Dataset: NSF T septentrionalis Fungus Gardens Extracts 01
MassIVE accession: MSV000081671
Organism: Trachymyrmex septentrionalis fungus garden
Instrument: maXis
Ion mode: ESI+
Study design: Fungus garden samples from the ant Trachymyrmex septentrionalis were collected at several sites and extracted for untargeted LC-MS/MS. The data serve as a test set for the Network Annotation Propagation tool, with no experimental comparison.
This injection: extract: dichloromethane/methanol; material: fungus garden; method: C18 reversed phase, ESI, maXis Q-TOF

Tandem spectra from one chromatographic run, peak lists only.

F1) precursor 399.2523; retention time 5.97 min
163.1113 <0.19>
175.1561 <0.16>
191.1371 <0.14>
209.1384 <0.12>
211.1554 <0.17>
217.1303 <0.13>
230.0074 <0.10>
257.1632 <0.15>
261.0934 <0.17>
265.2163 <0.09>
270.9232 <0.11>
271.1752 <0.10>
288.2189 <0.10>
289.1368 <0.08>
306.1118 <0.09>
317.1454 <0.14>
331.0770 <0.09>
333.1757 <0.09>
334.2199 <0.09>
349.2166 <0.19>
353.1222 <0.08>
364.2422 <0.11>
367.2403 <0.11>
373.1714 <0.12>
374.2739 <0.12>
379.3107 <0.09>
381.2474 <0.09>
399.2491 <1.00>

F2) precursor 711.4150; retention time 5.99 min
209.1484 <0.07>
215.1381 <0.08>
223.1325 <0.09>
245.1127 <0.07>
274.9990 <0.07>
278.1082 <0.07>
288.1300 <0.07>
306.2080 <0.07>
329.1908 <0.09>
331.2148 <0.09>
335.2183 <0.09>
349.2032 <0.17>
350.2039 <0.10>
367.2090 <0.10>
368.2190 <0.08>
375.1804 <0.24>
376.1939 <0.10>
393.1914 <0.46>
397.1716 <0.07>
411.2064 <1.00>
412.2152 <0.33>
479.2776 <0.08>
522.1521 <0.07>
593.2664 <0.18>
607.1472 <0.07>
636.3136 <0.07>
653.2889 <0.21>
711.4186 <0.15>

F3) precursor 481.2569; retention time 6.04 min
165.0654 <0.13>
185.0973 <0.11>
199.1561 <0.14>
200.1157 <0.15>
211.1492 <0.09>
216.1470 <0.09>
231.2174 <0.08>
237.0748 <0.09>
240.1854 <0.11>
245.1087 <0.08>
285.0601 <0.09>
307.2843 <0.12>
349.1396 <0.13>
357.1737 <0.09>
360.0742 <0.12>
368.1845 <0.08>
376.0286 <0.15>
377.1985 <0.09>
387.2680 <0.08>
387.3117 <0.15>
396.1126 <0.09>
401.2533 <0.11>
421.2379 <0.09>
423.2872 <0.10>
437.2252 <0.08>
455.1451 <0.12>
479.2671 <0.11>
481.2525 <1.00>

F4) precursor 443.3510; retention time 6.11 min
173.1007 <0.21>
183.1114 <0.25>
184.0922 <0.20>
189.1614 <0.16>
191.1093 <0.31>
200.1585 <0.16>
201.1632 <0.23>
203.1434 <0.16>
211.1458 <0.17>
213.1612 <0.27>
217.1630 <0.19>
227.1439 <0.15>
247.1705 <0.18>
267.1666 <0.20>
269.1936 <0.17>
271.1726 <0.27>
273.2517 <0.19>
285.1841 <1.00>
286.1894 <0.35>
287.2010 <0.30>
287.2696 <0.16>
313.2162 <0.23>
329.2451 <0.18>
365.2895 <0.24>
381.2009 <0.16>
389.3134 <0.16>
407.3319 <0.20>
425.3450 <0.66>

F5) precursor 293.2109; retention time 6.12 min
179.1137 <0.07>
203.1137 <0.10>
235.7646 <0.04>
239.0159 <0.10>
241.9946 <0.13>
247.0836 <0.04>
275.1988 <0.10>
279.1218 <0.05>
293.2083 <1.00>

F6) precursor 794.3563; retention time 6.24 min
184.0802 <0.10>
191.1028 <0.07>
195.1780 <0.08>
206.0477 <0.08>
223.1428 <0.08>
260.0873 <0.07>
271.1409 <0.08>
292.2061 <0.10>
301.2075 <0.07>
307.1422 <0.06>
337.2794 <0.18>
371.2062 <0.08>
399.1165 <0.06>
497.3647 <0.13>
509.2901 <0.08>
522.2542 <0.07>
527.0565 <0.07>
532.2985 <0.06>
615.3218 <0.07>
623.0447 <0.06>
639.3665 <0.07>
729.0478 <0.06>
734.3188 <0.22>
734.7343 <0.07>
735.3375 <0.11>
781.3796 <0.08>
786.0618 <0.09>
794.3605 <1.00>

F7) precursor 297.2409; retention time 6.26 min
168.0343 <0.41>
168.0954 <0.26>
184.1697 <0.34>
187.1131 <0.58>
197.1322 <0.94>
213.0485 <0.47>
220.0299 <0.33>
253.1486 <0.51>
254.1954 <0.45>
256.0777 <1.00>
257.0790 <0.31>
269.1407 <0.43>
283.0275 <0.28>
284.0692 <0.69>

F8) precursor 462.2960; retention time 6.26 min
173.1306 <0.13>
182.0577 <0.82>
189.1204 <0.15>
202.1638 <0.08>
213.1625 <0.07>
217.1618 <0.09>
243.1473 <0.07>
255.1801 <0.11>
259.1095 <0.06>
285.2234 <0.07>
288.1936 <0.06>
294.8306 <0.09>
299.2314 <0.07>
311.2483 <0.07>
323.2357 <0.07>
337.2714 <1.00>
339.2242 <0.08>
355.1880 <0.07>
360.2934 <0.06>
372.9313 <0.06>
396.3416 <0.11>
402.9724 <0.06>
410.0114 <0.07>
416.1758 <0.07>
428.2685 <0.08>
441.2982 <0.07>
443.2352 <0.08>
443.2837 <0.06>

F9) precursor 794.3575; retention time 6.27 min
189.0916 <0.10>
197.1221 <0.12>
209.1105 <0.14>
265.1737 <0.11>
274.1670 <0.10>
292.2070 <0.16>
299.1042 <0.10>
299.1459 <0.09>
322.2237 <0.10>
339.1961 <0.13>
346.9620 <0.11>
352.1210 <0.13>
368.1899 <0.11>
369.2492 <0.11>
427.3172 <0.13>
443.1660 <0.11>
465.2935 <0.11>
473.0753 <0.12>
538.2297 <0.10>
543.1146 <0.11>
649.3137 <0.11>
674.3107 <0.13>
690.3167 <0.11>
734.3401 <0.34>
735.3418 <0.17>
735.4528 <0.09>
792.5236 <0.10>
794.3561 <1.00>

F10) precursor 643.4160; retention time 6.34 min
176.0690 <0.09>
259.1318 <0.07>
269.0492 <0.09>
273.1723 <0.07>
281.1501 <0.07>
290.2486 <0.08>
293.2093 <0.11>
311.2134 <0.08>
315.1894 <0.13>
320.9604 <0.07>
333.2026 <1.00>
334.2074 <0.41>
337.2038 <0.07>
365.2105 <0.07>
377.2089 <0.08>
445.2865 <0.07>
461.3954 <0.07>
468.2715 <0.09>
485.1029 <0.07>
509.2092 <0.07>
515.2751 <0.06>
532.2397 <0.07>
540.2025 <0.07>
549.1963 <0.09>
582.2075 <0.07>
621.3659 <0.08>
640.2570 <0.07>
641.3979 <0.13>

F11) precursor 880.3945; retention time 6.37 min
184.0724 <0.09>
189.1680 <0.10>
195.1171 <0.06>
234.1274 <0.07>
255.1227 <0.07>
268.1731 <0.06>
319.2234 <0.07>
356.2364 <0.09>
393.1763 <0.08>
461.2462 <0.07>
486.2390 <0.07>
507.1666 <0.10>
520.2025 <0.06>
553.3854 <0.06>
573.7560 <0.07>
593.3181 <0.08>
615.4404 <0.07>
656.2560 <0.07>
685.2379 <0.07>
760.3740 <0.11>
820.3798 <0.36>
821.3511 <0.13>
821.3828 <0.15>
822.3704 <0.08>
823.5250 <0.08>
877.4717 <0.08>
878.4011 <0.07>
880.3912 <1.00>

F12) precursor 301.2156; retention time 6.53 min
177.1275 <0.11>
185.1352 <0.11>
197.1336 <0.20>
199.1484 <0.49>
211.1452 <0.15>
213.1751 <0.15>
216.1861 <0.14>
225.1620 <0.14>
227.1838 <0.13>
234.1320 <0.11>
241.1016 <0.10>
241.1989 <0.58>
241.2347 <0.13>
242.2018 <0.10>
245.1478 <0.15>
250.1335 <0.10>
253.1926 <0.22>
255.2075 <1.00>
256.2039 <0.10>
256.2248 <0.12>
256.2661 <0.11>
257.2177 <0.16>
265.1474 <0.14>
268.2673 <0.13>
268.9712 <0.15>
282.2805 <0.21>
284.2874 <0.18>
301.2140 <0.53>

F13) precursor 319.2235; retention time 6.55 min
171.1130 <0.09>
173.1380 <0.10>
175.1450 <0.16>
183.1163 <0.10>
185.1243 <0.10>
187.1446 <0.09>
188.1445 <0.13>
189.1306 <0.16>
197.1341 <0.18>
200.1589 <0.09>
201.1627 <0.12>
202.1640 <0.12>
206.1376 <0.08>
210.1033 <0.09>
212.1548 <0.12>
215.1393 <0.13>
225.1612 <0.09>
229.1599 <0.14>
232.1762 <0.11>
243.1704 <0.16>
243.2079 <1.00>
244.1727 <0.09>
244.2123 <0.38>
253.1957 <0.29>
254.1971 <0.20>
271.2021 <0.69>
272.2094 <0.33>
273.0071 <0.09>

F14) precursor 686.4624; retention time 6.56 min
217.1240 <0.02>
245.1654 <0.01>
248.0581 <0.01>
253.1906 <0.05>
254.2586 <0.01>
255.2110 <0.02>
263.1511 <0.01>
271.2054 <0.06>
272.2125 <0.13>
273.2173 <0.03>
276.1720 <0.01>
291.1556 <0.01>
299.2028 <0.02>
301.2160 <1.00>
302.2193 <0.16>
303.2263 <0.05>
304.1103 <0.01>
317.2081 <0.04>
318.2192 <0.13>
319.2355 <0.01>
335.2202 <0.03>
349.2302 <0.05>
351.2517 <0.03>
352.2499 <0.02>
353.2511 <0.02>
357.1987 <0.03>
611.2504 <0.01>
683.2841 <0.01>

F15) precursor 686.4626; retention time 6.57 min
233.1197 <0.06>
243.1755 <0.04>
271.2068 <0.06>
272.2136 <0.17>
273.2140 <0.08>
278.0786 <0.04>
300.2144 <0.06>
301.2147 <1.00>
302.2204 <0.23>
303.2190 <0.07>
305.1458 <0.04>
311.2341 <0.06>
312.2583 <0.05>
313.1154 <0.04>
317.2157 <0.05>
318.2201 <0.26>
322.2479 <0.04>
335.2221 <0.05>
350.2309 <0.05>
351.2558 <0.08>
357.2046 <0.05>
414.2661 <0.06>
474.1680 <0.06>
485.3141 <0.05>
527.3055 <0.09>
621.2746 <0.05>
683.4384 <0.05>
683.5034 <0.04>

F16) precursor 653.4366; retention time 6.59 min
191.0983 <0.04>
267.1342 <0.03>
271.2079 <0.03>
273.1943 <0.03>
287.1503 <0.04>
289.1503 <0.04>
293.1700 <0.03>
301.2127 <0.12>
314.1499 <0.04>
319.2236 <0.15>
325.1630 <0.03>
329.1709 <0.18>
339.2282 <0.04>
340.1907 <0.04>
355.1801 <0.06>
357.2037 <1.00>
358.2038 <0.15>
375.1747 <0.05>
375.2213 <0.09>
437.2495 <0.04>
482.7154 <0.04>
531.3127 <0.04>
578.3611 <0.04>
617.3768 <0.07>
618.3970 <0.03>
633.4073 <0.04>
635.4056 <0.07>
651.3306 <0.07>

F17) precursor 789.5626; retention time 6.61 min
191.1023 <0.05>
214.1650 <0.05>
241.1962 <0.05>
244.0761 <0.05>
261.1442 <0.05>
273.1387 <0.06>
285.1069 <0.05>
301.2101 <0.12>
319.2237 <1.00>
320.2318 <0.11>
321.2252 <0.08>
331.2820 <0.04>
346.0878 <0.05>
393.1670 <0.05>
424.7181 <0.05>
468.7598 <0.04>
471.3249 <0.07>
491.3162 <0.05>
493.2730 <0.06>
493.3283 <0.31>
494.3299 <0.16>
495.2958 <0.08>
495.3466 <0.09>
497.3929 <0.05>
562.3540 <0.05>
667.3660 <0.05>
673.4283 <0.05>
679.2853 <0.06>

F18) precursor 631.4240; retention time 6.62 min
187.1467 <0.07>
191.1819 <0.06>
217.0546 <0.06>
219.1790 <0.06>
254.1306 <0.06>
276.2478 <0.06>
317.1763 <0.57>
319.2177 <0.07>
325.1554 <0.06>
325.2737 <0.06>
333.2001 <0.08>
335.1891 <1.00>
335.3976 <0.07>
336.1975 <0.26>
337.1028 <0.07>
337.1938 <0.12>
337.2284 <0.08>
339.1857 <0.16>
353.1976 <0.75>
354.1962 <0.08>
357.2056 <0.06>
395.1099 <0.07>
440.7414 <0.06>
443.2167 <0.06>
467.3408 <0.07>
571.2449 <0.06>
577.4311 <0.07>
599.3548 <0.07>

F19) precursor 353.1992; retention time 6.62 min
173.1263 <0.07>
182.1160 <0.11>
183.1183 <0.07>
193.1227 <0.18>
200.1263 <0.28>
200.1896 <0.14>
201.1620 <0.07>
224.1260 <0.10>
245.1573 <0.07>
255.2173 <0.09>
259.1047 <0.07>
275.9675 <0.08>
280.2592 <0.10>
286.1927 <0.08>
288.9928 <0.08>
289.1980 <0.07>
301.2170 <0.38>
302.2201 <0.08>
312.2514 <0.27>
313.2536 <0.10>
313.2754 <0.13>
317.1744 <0.21>
329.1321 <0.09>
335.1870 <1.00>
337.1990 <0.07>
341.1703 <0.07>
351.2384 <0.10>
353.1989 <0.36>

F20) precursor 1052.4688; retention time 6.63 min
218.1550 <0.07>
249.1588 <0.08>
268.0769 <0.07>
294.1161 <0.08>
302.1964 <0.09>
392.2682 <0.09>
395.1711 <0.08>
487.2682 <0.08>
505.0265 <0.08>
538.9678 <0.08>
541.0714 <0.10>
544.3351 <0.09>
552.3106 <0.13>
560.3508 <0.08>
571.3516 <0.09>
584.1966 <0.08>
603.5328 <0.09>
611.3545 <0.07>
647.3419 <0.09>
730.9600 <0.07>
759.3547 <0.10>
770.8067 <0.08>
781.5156 <0.08>
894.5356 <0.16>
969.6152 <0.08>
992.4514 <0.11>
1018.5132 <0.07>
1052.4656 <1.00>

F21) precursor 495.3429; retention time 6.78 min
184.0754 <0.08>
193.0527 <0.07>
193.1190 <0.08>
218.1090 <0.08>
223.1351 <0.12>
237.1524 <0.08>
245.1352 <0.12>
246.9267 <0.11>
253.1265 <0.08>
258.1474 <0.10>
265.1784 <0.09>
265.1974 <0.08>
278.9835 <0.08>
280.2230 <0.08>
284.1162 <0.09>
295.0934 <0.09>
323.2188 <0.06>
329.1712 <0.10>
333.1733 <0.09>
352.1631 <0.06>
376.6760 <0.07>
407.2275 <0.09>
427.2315 <0.08>
428.3580 <0.09>
439.3363 <0.08>
440.3903 <0.10>
493.3229 <0.13>
495.3415 <1.00>

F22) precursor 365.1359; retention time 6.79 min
172.1280 <0.15>
195.1015 <0.14>
214.0611 <0.15>
222.1078 <0.18>
251.1645 <0.09>
254.1283 <0.07>
279.0756 <0.14>
284.2892 <0.20>
285.1310 <0.09>
295.1202 <0.15>
314.1053 <0.09>
322.0179 <0.16>
326.1330 <0.11>
338.1235 <0.10>
345.2232 <0.08>
349.2049 <0.08>
356.7109 <0.13>
365.1328 <1.00>

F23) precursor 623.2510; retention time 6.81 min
167.0691 <0.14>
248.1324 <0.16>
259.1795 <0.15>
274.1475 <0.12>
277.1392 <0.14>
277.2220 <0.18>
292.1134 <0.11>
312.6641 <0.11>
313.2756 <0.12>
317.2075 <0.17>
327.1977 <0.11>
369.1999 <0.17>
388.2415 <0.16>
401.3112 <0.17>
403.1334 <0.15>
417.1006 <0.14>
421.2649 <0.17>
472.2730 <0.13>
495.3428 <0.12>
496.0143 <0.14>
517.7006 <0.12>
526.7494 <0.16>
569.1941 <0.13>
586.3041 <0.12>
606.3837 <0.12>
621.3607 <0.13>
621.4147 <0.12>
623.2560 <1.00>

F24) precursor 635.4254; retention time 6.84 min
171.0954 <0.04>
177.1255 <0.03>
207.0952 <0.03>
227.1677 <0.03>
233.1310 <0.03>
243.1416 <0.04>
281.1484 <0.03>
297.1045 <0.04>
301.2222 <0.03>
305.2444 <0.04>
317.1469 <0.06>
317.2066 <1.00>
318.2109 <0.10>
323.1880 <0.04>
337.1069 <0.05>
339.1883 <0.14>
340.2202 <0.03>
341.2045 <0.04>
352.1557 <0.03>
354.2226 <0.03>
357.1842 <0.03>
363.2090 <0.04>
365.1340 <0.04>
366.1350 <0.04>
380.2504 <0.03>
456.9305 <0.03>
567.2414 <0.03>
633.4052 <0.04>

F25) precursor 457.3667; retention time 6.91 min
189.1609 <0.06>
194.1303 <0.05>
198.0975 <0.04>
199.1453 <0.05>
203.1733 <0.07>
204.1827 <0.05>
207.1895 <0.04>
213.1620 <0.06>
215.1804 <0.08>
231.1759 <0.07>
233.1490 <0.04>
287.2033 <0.11>
302.2318 <0.04>
303.2301 <0.05>
304.2314 <0.04>
313.2148 <0.06>
315.2368 <0.07>
329.2565 <0.05>
339.1873 <0.05>
397.3045 <0.05>
406.1844 <0.04>
421.3395 <0.04>
424.3234 <0.04>
438.3445 <0.05>
439.3522 <0.07>
441.3289 <0.14>
455.3117 <0.04>
457.3640 <1.00>

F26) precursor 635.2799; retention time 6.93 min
177.0235 <0.11>
189.0544 <0.17>
189.1628 <0.12>
190.0662 <0.10>
215.0724 <0.13>
229.2133 <0.10>
252.8828 <0.12>
289.2327 <0.11>
291.1383 <0.11>
295.1427 <0.09>
302.2255 <0.11>
329.1364 <0.14>
331.2113 <0.13>
337.1100 <0.14>
337.2122 <0.12>
341.2348 <0.09>
362.1067 <0.11>
407.3375 <0.09>
410.1624 <0.31>
411.1740 <0.42>
415.3516 <0.11>
441.1878 <0.40>
443.2143 <0.12>
466.1809 <0.09>
493.2871 <0.12>
551.3784 <0.11>
617.3268 <0.14>
635.2835 <1.00>

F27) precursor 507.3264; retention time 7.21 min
177.1258 <0.04>
213.0336 <0.04>
215.0886 <0.05>
229.0758 <0.09>
239.1414 <0.05>
275.1644 <0.05>
276.1674 <0.04>
294.2541 <0.06>
295.2395 <0.04>
301.0703 <0.06>
320.2286 <0.04>
321.1566 <0.04>
325.1464 <0.05>
379.2522 <0.04>
393.3062 <0.04>
396.0535 <0.06>
405.2682 <0.06>
415.2758 <0.04>
416.1490 <0.05>
424.2205 <0.04>
428.3654 <0.05>
438.2663 <0.05>
446.3082 <0.03>
451.3798 <0.04>
485.3586 <0.04>
488.1134 <0.04>
505.1135 <0.04>
507.3267 <1.00>

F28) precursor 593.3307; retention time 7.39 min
204.0336 <0.09>
210.0901 <0.06>
217.1188 <0.06>
223.0599 <0.05>
237.1782 <0.06>
251.1279 <0.06>
252.7877 <0.06>
286.2021 <0.07>
293.2158 <0.08>
300.2122 <0.08>
301.0710 <0.05>
304.1549 <0.08>
311.1346 <0.08>
334.1990 <0.06>
337.1083 <0.06>
343.1579 <0.05>
371.1553 <0.05>
419.2372 <0.05>
428.1502 <0.06>
473.2943 <0.05>
492.3686 <0.05>
523.2944 <0.05>
533.3766 <0.06>
544.2404 <0.06>
559.2000 <0.05>
560.3286 <0.06>
591.4084 <0.07>
593.3290 <1.00>

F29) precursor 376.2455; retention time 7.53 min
190.1299 <0.36>
204.1008 <0.95>
246.1106 <0.35>
257.0675 <0.19>
264.1176 <0.74>
265.1287 <0.20>
268.8897 <0.22>
302.2441 <0.26>
306.1538 <0.28>
312.3836 <0.17>
316.2306 <1.00>
317.2245 <0.28>
319.2939 <0.11>
330.2201 <0.33>
332.2862 <0.33>
340.4216 <0.20>
341.1588 <0.19>
344.1145 <0.27>
349.1317 <0.20>
374.1666 <0.30>
374.3406 <0.32>

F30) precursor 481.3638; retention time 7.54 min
166.8645 <0.08>
204.1457 <0.10>
213.1506 <0.08>
245.0515 <0.09>
247.0108 <0.08>
248.0930 <0.11>
267.1337 <0.08>
269.2302 <0.08>
283.2725 <0.09>
295.2074 <0.08>
301.1755 <0.11>
322.2734 <0.08>
329.1606 <0.11>
339.2696 <0.09>
343.2149 <0.08>
353.1964 <0.08>
369.3218 <0.11>
376.6877 <0.08>
383.3242 <0.11>
388.7928 <0.09>
393.3251 <0.10>
408.3280 <0.11>
411.3275 <0.27>
439.3188 <0.22>
464.2979 <0.08>
479.2711 <0.11>
479.3087 <0.34>
481.3678 <1.00>

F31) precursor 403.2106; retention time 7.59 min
168.0805 <0.11>
177.0922 <0.13>
178.1007 <0.07>
179.0640 <0.03>
180.0691 <0.07>
181.0855 <0.34>
190.1045 <0.06>
194.0949 <0.59>
195.0990 <0.08>
203.1089 <0.08>
209.1166 <1.00>
210.1230 <0.11>
211.1274 <0.06>
232.1333 <0.06>
250.1411 <0.04>
270.2861 <0.08>
284.1356 <0.05>
289.0147 <0.03>
291.2163 <0.06>
306.0527 <0.05>
326.2630 <0.08>
335.1849 <0.06>
346.2636 <0.04>
367.2973 <0.05>
385.3344 <0.06>
388.3184 <0.06>
400.3153 <0.05>
401.3195 <0.04>

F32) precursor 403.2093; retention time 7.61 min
181.0792 <0.14>
181.0914 <0.14>
195.1060 <0.20>
209.1157 <1.00>
210.1214 <0.13>
211.1462 <0.11>
213.1588 <0.14>
232.1326 <0.28>
239.1740 <0.10>
248.8873 <0.19>
282.1730 <0.10>
300.2797 <0.08>
313.1001 <0.13>
343.2202 <0.10>
344.2645 <0.26>
359.2218 <0.13>
373.1456 <0.19>
383.2114 <0.10>
386.3013 <0.13>
400.3103 <0.18>
401.3140 <0.10>

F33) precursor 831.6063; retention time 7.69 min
210.0585 <0.16>
233.1133 <0.16>
236.1826 <0.17>
286.2273 <0.19>
361.2735 <0.21>
377.2293 <0.43>
377.2709 <1.00>
378.2664 <0.39>
380.2735 <0.19>
423.2444 <0.17>
428.2873 <0.17>
433.3442 <0.23>
477.2350 <0.18>
477.3344 <0.68>
478.3350 <0.47>
479.3242 <0.20>
479.3764 <0.20>
489.3241 <0.21>
495.3466 <0.17>
500.1971 <0.20>
542.2538 <0.19>
543.2697 <0.21>
559.1471 <0.19>
649.4987 <0.16>
710.9938 <0.17>
733.5092 <0.21>
747.4050 <0.17>
816.5369 <0.16>

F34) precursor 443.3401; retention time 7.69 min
177.1818 <0.10>
179.0839 <0.08>
185.1342 <0.11>
191.1818 <0.08>
197.1276 <0.08>
201.1182 <0.11>
219.1699 <0.09>
220.1382 <0.12>
227.1454 <0.11>
227.1874 <0.09>
236.0910 <0.09>
238.1677 <0.19>
239.1494 <0.08>
243.0999 <0.11>
253.1562 <0.10>
254.1635 <0.18>
257.1889 <0.09>
267.1766 <0.14>
271.2094 <0.09>
274.1173 <0.16>
281.1924 <0.07>
283.2041 <0.16>
297.2861 <0.12>
310.1216 <0.07>
313.2050 <0.08>
327.2633 <0.12>
395.3302 <0.08>
443.3349 <1.00>

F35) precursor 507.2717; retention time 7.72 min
183.1116 <0.03>
186.1360 <0.04>
189.0821 <0.04>
197.0983 <0.04>
203.1049 <0.04>
206.1431 <0.07>
209.1310 <0.03>
223.1516 <0.03>
239.1636 <0.02>
245.1111 <0.04>
249.1066 <0.14>
250.1188 <0.05>
253.1441 <0.04>
255.1377 <0.03>
269.1821 <0.03>
273.2191 <0.03>
285.1850 <0.03>
297.2199 <0.02>
309.1686 <0.04>
349.2107 <0.04>
356.2458 <0.03>
365.1423 <0.03>
392.1980 <0.03>
476.3477 <0.04>
504.3322 <0.06>
505.2816 <0.03>
505.4217 <0.03>
507.2690 <1.00>

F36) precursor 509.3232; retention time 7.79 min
179.1085 <0.03>
185.0943 <0.03>
189.1282 <0.05>
196.0544 <0.04>
197.0986 <0.03>
202.1058 <0.04>
213.2163 <0.03>
217.0766 <0.04>
257.1997 <0.03>
297.1728 <0.04>
307.2259 <0.04>
339.2225 <0.03>
341.2845 <0.04>
362.2625 <0.04>
373.1894 <0.03>
413.2904 <0.04>
427.2842 <0.04>
430.3453 <0.03>
435.1617 <0.04>
449.2991 <0.03>
450.3136 <0.05>
451.3138 <0.03>
490.2768 <0.04>
491.3132 <0.09>
492.3152 <0.03>
493.3324 <0.07>
507.3194 <0.04>
509.3190 <1.00>

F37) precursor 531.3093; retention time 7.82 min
178.0881 <0.06>
180.1400 <0.09>
197.1294 <0.07>
203.1791 <0.07>
213.1633 <0.06>
221.0798 <0.07>
221.1182 <0.08>
233.0030 <0.10>
233.0331 <0.08>
233.0770 <0.14>
245.0835 <0.07>
251.0943 <0.08>
277.2179 <0.07>
311.1287 <1.00>
312.1355 <0.11>
325.2399 <0.06>
336.3409 <0.09>
406.2991 <0.05>
409.3005 <0.09>
416.1173 <0.06>
420.2131 <0.11>
439.2896 <0.06>
473.2600 <0.05>
476.1670 <0.07>
487.2987 <0.07>
510.1596 <0.06>
510.5005 <0.08>
511.3763 <0.10>

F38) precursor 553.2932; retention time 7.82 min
175.1396 <0.11>
212.1486 <0.11>
225.0350 <0.12>
234.1509 <0.18>
239.0605 <0.11>
264.1256 <0.11>
293.1125 <0.11>
309.2059 <0.12>
317.0782 <0.48>
318.0867 <0.20>
332.0986 <0.38>
333.1139 <0.29>
335.0915 <0.11>
410.3593 <0.13>
435.1803 <0.11>
463.1715 <0.12>
473.2232 <0.11>
479.2362 <0.13>
494.2655 <0.11>
497.2760 <0.11>
510.3343 <0.13>
522.2549 <0.15>
535.2786 <0.22>
535.4001 <0.12>
550.3348 <0.17>
551.2562 <0.24>
551.3702 <0.15>
553.2886 <1.00>

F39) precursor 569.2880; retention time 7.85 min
224.0460 <0.08>
258.8635 <0.09>
317.0773 <0.72>
318.0759 <0.10>
320.0930 <0.06>
322.1686 <0.08>
328.0999 <0.07>
332.1012 <0.47>
333.1047 <0.21>
345.1164 <0.08>
353.1690 <0.06>
401.1728 <0.06>
413.1691 <0.19>
468.2207 <0.08>
469.3132 <0.08>
476.2248 <0.07>
481.2406 <0.06>
483.3544 <0.07>
495.3143 <0.15>
496.3170 <0.06>
497.2343 <0.06>
523.8312 <0.06>
526.3167 <0.08>
531.3349 <0.17>
537.2605 <1.00>
538.2585 <0.58>
538.4120 <0.06>
539.2613 <0.06>

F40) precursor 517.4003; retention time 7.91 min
189.1644 <0.29>
191.1759 <0.10>
203.1803 <0.49>
217.1946 <0.07>
221.1922 <0.09>
224.0936 <0.11>
229.1938 <0.10>
231.2122 <0.14>
239.1829 <0.10>
251.0997 <0.11>
253.0735 <0.08>
267.2108 <0.09>
272.1366 <0.07>
317.2014 <0.12>
354.3394 <0.10>
405.2690 <0.09>
411.3632 <0.17>
412.3603 <0.10>
423.2375 <0.11>
439.3381 <0.09>
473.3248 <0.08>
482.2816 <0.08>
495.3218 <0.13>
513.3250 <0.18>
514.3354 <0.10>
514.4688 <0.08>
515.3331 <1.00>
515.5084 <0.08>

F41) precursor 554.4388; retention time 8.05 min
224.1571 <0.11>
238.2137 <0.10>
254.2124 <0.07>
273.1218 <0.08>
283.2646 <0.11>
295.1361 <0.07>
297.1848 <0.06>
301.2048 <0.06>
327.1915 <0.07>
333.0997 <0.06>
340.1851 <0.07>
340.3204 <1.00>
340.3642 <0.08>
341.3208 <0.14>
342.1177 <0.09>
367.3131 <0.06>
439.3208 <0.06>
463.1911 <0.09>
479.3082 <0.08>
495.3222 <0.11>
498.3303 <0.06>
516.2722 <0.07>
518.3676 <0.06>
520.3264 <0.07>
538.4219 <0.06>
551.2794 <0.14>
551.3537 <0.10>
552.2816 <0.08>

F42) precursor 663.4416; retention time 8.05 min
183.1382 <0.12>
185.1340 <0.11>
193.1261 <0.12>
209.1068 <0.16>
220.1019 <0.10>
243.1392 <0.15>
331.1895 <0.12>
348.0650 <0.14>
351.2551 <0.12>
352.0969 <0.10>
382.1415 <0.11>
391.1855 <0.09>
415.2436 <0.11>
417.2331 <0.09>
433.2695 <0.09>
433.3006 <0.10>
491.2827 <0.10>
503.2680 <0.10>
535.2160 <0.10>
535.2692 <0.09>
542.3397 <0.10>
587.1779 <0.10>
601.3897 <0.10>
607.2580 <0.09>
643.4354 <0.10>
645.4538 <0.16>
661.3782 <0.34>
663.4432 <1.00>

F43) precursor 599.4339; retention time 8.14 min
184.1072 <0.03>
196.1780 <0.03>
235.1466 <0.03>
239.1280 <0.03>
240.0737 <0.03>
265.0708 <0.03>
267.1686 <0.03>
273.1511 <0.03>
301.1121 <0.03>
314.1509 <0.03>
319.1942 <0.30>
320.1885 <0.05>
321.2245 <0.07>
323.2035 <0.03>
337.2058 <1.00>
337.2529 <0.03>
338.2119 <0.20>
355.2185 <0.21>
356.2092 <0.06>
357.2087 <0.05>
357.2470 <0.03>
454.3486 <0.03>
458.3225 <0.03>
510.2531 <0.03>
552.3295 <0.03>
591.3878 <0.03>
597.3769 <0.05>
597.4446 <0.07>

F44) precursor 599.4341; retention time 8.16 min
177.1686 <0.07>
200.1098 <0.05>
207.1339 <0.08>
215.1751 <0.09>
241.1555 <0.07>
263.1235 <0.10>
266.1410 <0.06>
273.1583 <0.05>
277.1071 <0.07>
298.1062 <0.05>
309.0936 <0.07>
319.1964 <0.61>
320.1934 <0.12>
337.2033 <1.00>
338.2048 <0.20>
339.2099 <0.08>
354.2472 <0.06>
355.2095 <0.13>
356.2052 <0.06>
364.0820 <0.07>
395.1827 <0.07>
490.2045 <0.06>
491.2269 <0.07>
538.2040 <0.07>
562.2150 <0.06>
581.2891 <0.06>
597.3508 <0.05>
597.4309 <0.07>

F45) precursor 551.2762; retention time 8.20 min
265.1241 <0.04>
289.0724 <0.05>
304.1073 <0.05>
308.3271 <0.04>
317.0770 <0.19>
318.0869 <0.04>
332.0981 <0.22>
333.1078 <0.11>
334.1158 <0.06>
346.6521 <0.06>
351.1585 <0.04>
351.1902 <0.05>
389.2219 <0.05>
456.1649 <0.04>
457.2049 <0.04>
459.2755 <0.04>
473.2325 <0.08>
493.3144 <0.05>
495.2235 <0.06>
513.3294 <0.04>
515.2974 <0.04>
516.2468 <0.05>
518.4016 <0.05>
521.2200 <0.05>
534.2670 <0.05>
548.4315 <0.05>
549.2947 <0.04>
551.2761 <1.00>

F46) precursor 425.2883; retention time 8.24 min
175.1113 <0.11>
187.1090 <0.08>
190.0921 <0.08>
193.0920 <0.09>
212.1498 <0.15>
213.1272 <0.13>
226.1701 <0.08>
228.1801 <0.07>
229.0807 <0.09>
231.1688 <0.08>
248.0545 <0.10>
253.1919 <0.08>
256.1866 <0.08>
260.2087 <0.08>
273.1860 <0.11>
273.2519 <0.08>
274.1804 <0.07>
279.2000 <0.09>
291.1608 <0.11>
301.1801 <0.10>
338.2254 <0.08>
350.2598 <0.08>
352.2737 <0.10>
355.2452 <0.11>
369.3080 <0.12>
380.4005 <0.10>
423.3101 <0.08>
425.2860 <1.00>

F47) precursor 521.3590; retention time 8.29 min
198.0786 <0.07>
209.0464 <0.06>
217.1173 <0.07>
227.1247 <0.08>
239.1056 <0.07>
241.0485 <0.06>
241.1909 <0.07>
244.1689 <0.06>
253.1933 <0.05>
257.0329 <0.06>
287.1126 <0.08>
292.1631 <0.07>
297.1821 <0.12>
329.1648 <0.07>
398.3273 <0.05>
422.3622 <0.07>
431.2830 <0.08>
433.5008 <0.07>
436.3092 <0.06>
444.3324 <0.06>
449.3520 <0.10>
465.3399 <0.05>
482.0299 <0.06>
492.3312 <0.06>
505.3386 <0.08>
518.3491 <0.07>
519.2943 <0.06>
521.3584 <1.00>

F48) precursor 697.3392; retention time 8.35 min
191.0638 <0.02>
192.1458 <0.03>
272.1672 <0.02>
311.2252 <0.02>
326.1534 <0.02>
337.0223 <0.04>
391.1697 <0.02>
393.0849 <0.15>
394.0924 <0.03>
395.2502 <0.02>
406.1268 <0.02>
525.1782 <0.26>
525.3478 <0.03>
526.1805 <0.03>
552.4050 <0.02>
561.2234 <0.04>
581.2434 <1.00>
582.2463 <0.21>
583.2493 <0.07>
637.3066 <0.28>
638.3079 <0.16>
639.3222 <0.03>
659.2879 <0.35>
660.2897 <0.08>
667.4388 <0.02>
677.3036 <0.03>
694.4692 <0.02>
695.5048 <0.02>

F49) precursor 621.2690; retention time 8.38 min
433.1503 <0.04>
474.1996 <0.04>
487.2093 <0.03>
501.2223 <0.04>
505.2213 <0.03>
519.2040 <0.02>
529.2087 <0.02>
531.2424 <0.02>
533.2534 <0.12>
545.2422 <0.02>
549.2484 <0.06>
559.2252 <0.03>
560.2376 <0.03>
561.2454 <0.44>
562.2513 <0.21>
563.2581 <0.03>
564.2656 <0.03>
565.2527 <0.02>
573.2136 <0.03>
589.2443 <0.06>
590.2486 <0.03>
591.2551 <0.02>
592.2585 <0.02>
593.2773 <0.21>
594.2808 <0.08>
619.4312 <0.04>
619.4703 <0.02>
621.2711 <1.00>

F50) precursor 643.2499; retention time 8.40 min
175.1110 <0.21>
222.0758 <0.14>
232.0939 <0.17>
235.1296 <0.21>
247.1280 <0.16>
283.0750 <0.14>
361.1553 <0.15>
378.1269 <0.16>
392.2175 <0.15>
395.3050 <0.17>
423.3251 <0.17>
450.2167 <0.19>
461.2211 <0.14>
502.2243 <0.17>
523.2343 <0.15>
552.2668 <0.19>
564.2625 <0.19>
579.2569 <0.14>
580.2591 <0.46>
599.2189 <0.17>
608.2546 <0.45>
609.2673 <0.20>
612.2932 <0.23>
612.5344 <0.19>
626.2654 <0.16>
640.2811 <0.34>
641.2921 <0.14>
643.2584 <1.00>

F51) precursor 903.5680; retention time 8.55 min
299.2341 <0.07>
306.0513 <0.08>
357.1446 <0.07>
380.1237 <0.08>
453.2931 <0.08>
459.1217 <0.08>
463.2816 <1.00>
464.2840 <0.42>
465.3216 <0.07>
492.2446 <0.07>
499.3593 <0.08>
519.2396 <0.11>
520.2465 <0.14>
521.2469 <0.14>
547.2629 <0.13>
548.2852 <0.10>
575.2734 <0.09>
591.2612 <0.07>
593.2653 <0.12>
606.2875 <0.46>
607.2835 <0.19>
608.3010 <0.11>
855.7109 <0.08>
886.5549 <0.08>
887.5706 <0.09>
900.5646 <0.07>
901.5562 <0.25>
903.5609 <0.69>
